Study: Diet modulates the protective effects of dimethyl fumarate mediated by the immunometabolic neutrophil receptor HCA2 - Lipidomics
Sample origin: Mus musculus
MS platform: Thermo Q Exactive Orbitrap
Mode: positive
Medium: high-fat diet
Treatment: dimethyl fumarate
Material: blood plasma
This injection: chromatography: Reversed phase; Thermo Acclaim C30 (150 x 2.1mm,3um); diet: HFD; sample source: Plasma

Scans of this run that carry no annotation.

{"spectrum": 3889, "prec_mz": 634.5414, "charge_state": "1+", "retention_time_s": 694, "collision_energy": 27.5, "mz_array": [85.282, 91.950, 119.687, 154.265, 210.351], "intensity_array": [23, 100, 22, 24, 24]}

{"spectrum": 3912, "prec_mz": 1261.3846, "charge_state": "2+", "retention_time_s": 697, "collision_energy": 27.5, "mz_array": [215.263, 312.822, 326.535, 326.621, 437.605, 625.523, 675.537, 808.595, 1371.604, 2251.021], "intensity_array": [62, 65, 66, 64, 63, 100, 76, 87, 98, 97]}

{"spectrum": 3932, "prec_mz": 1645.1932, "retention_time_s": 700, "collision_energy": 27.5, "mz_array": [146.982, 184.074, 625.519, 626.522, 675.533, 676.538, 749.507, 799.525, 800.531, 808.586], "intensity_array": [81, 33, 57, 37, 100, 62, 30, 40, 29, 26]}

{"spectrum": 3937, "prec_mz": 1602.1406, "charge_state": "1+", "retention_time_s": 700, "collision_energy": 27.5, "mz_array": [146.982, 184.074, 185.077, 651.523, 653.557, 675.534, 676.534, 749.845, 799.528, 858.603], "intensity_array": [18, 44, 8, 8, 12, 100, 6, 6, 34, 24]}

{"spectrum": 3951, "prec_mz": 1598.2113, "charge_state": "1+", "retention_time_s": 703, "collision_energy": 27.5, "mz_array": [184.074], "intensity_array": [100]}

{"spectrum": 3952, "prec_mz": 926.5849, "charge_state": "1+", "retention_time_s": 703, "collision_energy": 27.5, "mz_array": [75.059, 86.097, 146.982, 653.553, 675.534, 799.528, 858.597], "intensity_array": [5, 25, 35, 12, 100, 30, 15]}

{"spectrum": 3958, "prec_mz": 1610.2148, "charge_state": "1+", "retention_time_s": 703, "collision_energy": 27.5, "mz_array": [184.074, 185.077], "intensity_array": [100, 4]}

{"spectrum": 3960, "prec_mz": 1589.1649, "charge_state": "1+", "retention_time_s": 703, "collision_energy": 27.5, "mz_array": [184.074, 185.077], "intensity_array": [100, 6]}

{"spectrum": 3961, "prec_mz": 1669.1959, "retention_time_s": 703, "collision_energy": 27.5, "mz_array": [146.982, 184.073, 649.518, 650.516, 651.537, 653.554, 675.538, 676.546, 799.527, 858.607], "intensity_array": [41, 12, 21, 11, 26, 20, 100, 28, 26, 16]}

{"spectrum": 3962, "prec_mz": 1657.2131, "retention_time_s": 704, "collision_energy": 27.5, "mz_array": [146.982, 184.074, 625.524, 651.531, 653.554, 675.532, 676.539, 799.529, 858.600, 1524.188], "intensity_array": [17, 100, 6, 8, 5, 32, 13, 13, 8, 5]}

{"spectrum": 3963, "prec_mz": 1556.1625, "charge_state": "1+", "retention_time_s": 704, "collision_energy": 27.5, "mz_array": [184.074, 1384.655], "intensity_array": [100, 4]}

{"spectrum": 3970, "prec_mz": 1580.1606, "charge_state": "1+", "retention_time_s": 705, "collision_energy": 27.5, "mz_array": [184.074, 185.076], "intensity_array": [100, 5]}

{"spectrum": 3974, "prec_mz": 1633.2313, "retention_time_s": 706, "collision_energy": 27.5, "mz_array": [125.000, 146.982, 184.074, 185.077, 598.867, 613.523, 651.528, 675.531, 676.543, 799.535], "intensity_array": [5, 12, 100, 7, 4, 6, 5, 15, 9, 6]}

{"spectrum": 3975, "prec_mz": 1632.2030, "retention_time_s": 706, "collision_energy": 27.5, "mz_array": [146.982, 184.074, 613.523, 651.537, 675.534, 686.755, 780.719, 858.611, 989.209, 1400.536], "intensity_array": [12, 100, 9, 5, 20, 4, 4, 7, 5, 5]}

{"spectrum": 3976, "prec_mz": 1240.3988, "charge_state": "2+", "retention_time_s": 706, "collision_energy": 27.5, "mz_array": [625.518, 651.535, 652.538, 675.533, 676.539, 749.516, 775.526, 799.533, 808.584, 834.603], "intensity_array": [40, 100, 32, 65, 37, 27, 70, 39, 35, 65]}

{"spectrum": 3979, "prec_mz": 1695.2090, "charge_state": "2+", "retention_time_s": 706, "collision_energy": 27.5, "mz_array": [653.552, 654.557, 675.534, 676.538, 799.527, 800.530, 858.601, 859.604], "intensity_array": [10, 5, 100, 46, 61, 30, 58, 29]}

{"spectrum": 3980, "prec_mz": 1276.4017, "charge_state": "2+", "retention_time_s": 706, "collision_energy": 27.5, "mz_array": [653.554, 675.535, 676.538, 799.528, 800.532, 858.600, 859.604], "intensity_array": [11, 100, 25, 51, 16, 40, 12]}

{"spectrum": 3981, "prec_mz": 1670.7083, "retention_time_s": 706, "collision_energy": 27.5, "mz_array": [146.982, 629.553, 651.534, 653.554, 675.534, 676.536, 775.526, 799.527, 834.601, 858.600], "intensity_array": [43, 16, 63, 12, 100, 15, 28, 37, 25, 24]}

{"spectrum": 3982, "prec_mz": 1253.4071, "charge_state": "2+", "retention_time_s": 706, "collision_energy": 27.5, "mz_array": [184.074, 651.535, 652.536, 675.535, 676.542, 775.523, 776.529, 799.526, 834.602, 835.604], "intensity_array": [41, 100, 61, 94, 52, 61, 35, 46, 65, 49]}

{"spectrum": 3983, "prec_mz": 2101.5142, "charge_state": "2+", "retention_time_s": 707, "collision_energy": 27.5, "mz_array": [651.534, 653.552, 675.535, 676.539, 775.531, 799.526, 800.529, 834.603, 858.602, 859.604], "intensity_array": [21, 13, 100, 38, 14, 53, 31, 20, 68, 35]}

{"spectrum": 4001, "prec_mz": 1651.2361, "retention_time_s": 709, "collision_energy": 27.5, "mz_array": [184.074, 185.078, 186.079], "intensity_array": [100, 14, 5]}

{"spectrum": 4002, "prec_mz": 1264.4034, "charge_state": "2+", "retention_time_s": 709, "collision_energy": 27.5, "mz_array": [651.534, 652.538, 675.534, 676.539, 775.527, 799.526, 800.531, 834.600, 858.601, 859.600], "intensity_array": [40, 11, 100, 24, 21, 57, 18, 22, 40, 12]}

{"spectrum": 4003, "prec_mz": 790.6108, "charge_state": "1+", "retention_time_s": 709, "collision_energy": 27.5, "mz_array": [86.097, 184.074], "intensity_array": [4, 100]}

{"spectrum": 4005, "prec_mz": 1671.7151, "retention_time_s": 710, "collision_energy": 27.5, "mz_array": [146.982, 184.074, 651.535, 652.538, 675.534, 676.537, 775.527, 799.527, 800.530, 858.600], "intensity_array": [66, 70, 73, 51, 100, 72, 24, 35, 28, 24]}

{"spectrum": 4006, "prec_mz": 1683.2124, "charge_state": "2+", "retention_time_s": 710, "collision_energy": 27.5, "mz_array": [651.528, 652.542, 653.555, 675.535, 676.540, 799.526, 800.529, 834.596, 858.602, 859.607], "intensity_array": [23, 12, 12, 100, 38, 53, 29, 18, 51, 21]}

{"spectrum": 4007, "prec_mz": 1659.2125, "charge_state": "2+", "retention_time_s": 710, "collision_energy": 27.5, "mz_array": [651.535, 652.532, 675.534, 676.537, 775.527, 799.530, 800.530, 834.600, 858.603, 859.606], "intensity_array": [85, 42, 100, 56, 62, 54, 32, 75, 61, 32]}

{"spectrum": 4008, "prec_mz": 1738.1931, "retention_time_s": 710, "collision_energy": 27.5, "mz_array": [146.982, 507.520, 651.535, 675.534, 676.538, 768.355, 775.539, 799.523, 834.604, 858.599], "intensity_array": [41, 18, 56, 100, 25, 12, 47, 48, 29, 31]}

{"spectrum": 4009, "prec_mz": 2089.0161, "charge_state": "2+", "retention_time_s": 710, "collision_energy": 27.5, "mz_array": [651.538, 652.543, 675.537, 676.535, 775.534, 799.525, 800.535, 834.598, 858.598, 859.612], "intensity_array": [39, 19, 100, 46, 30, 67, 31, 58, 88, 31]}

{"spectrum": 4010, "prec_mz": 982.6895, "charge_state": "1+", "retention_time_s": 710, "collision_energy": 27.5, "mz_array": [91.948, 91.954, 93.070, 103.959, 219.174, 397.173, 432.503, 623.505, 748.668, 844.767], "intensity_array": [26, 46, 9, 7, 36, 9, 10, 100, 12, 9]}

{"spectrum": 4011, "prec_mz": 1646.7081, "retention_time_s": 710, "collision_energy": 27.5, "mz_array": [146.982, 184.074, 198.090, 629.552, 651.535, 652.544, 675.528, 676.539, 775.524, 834.602], "intensity_array": [51, 92, 9, 22, 100, 10, 16, 18, 43, 40]}
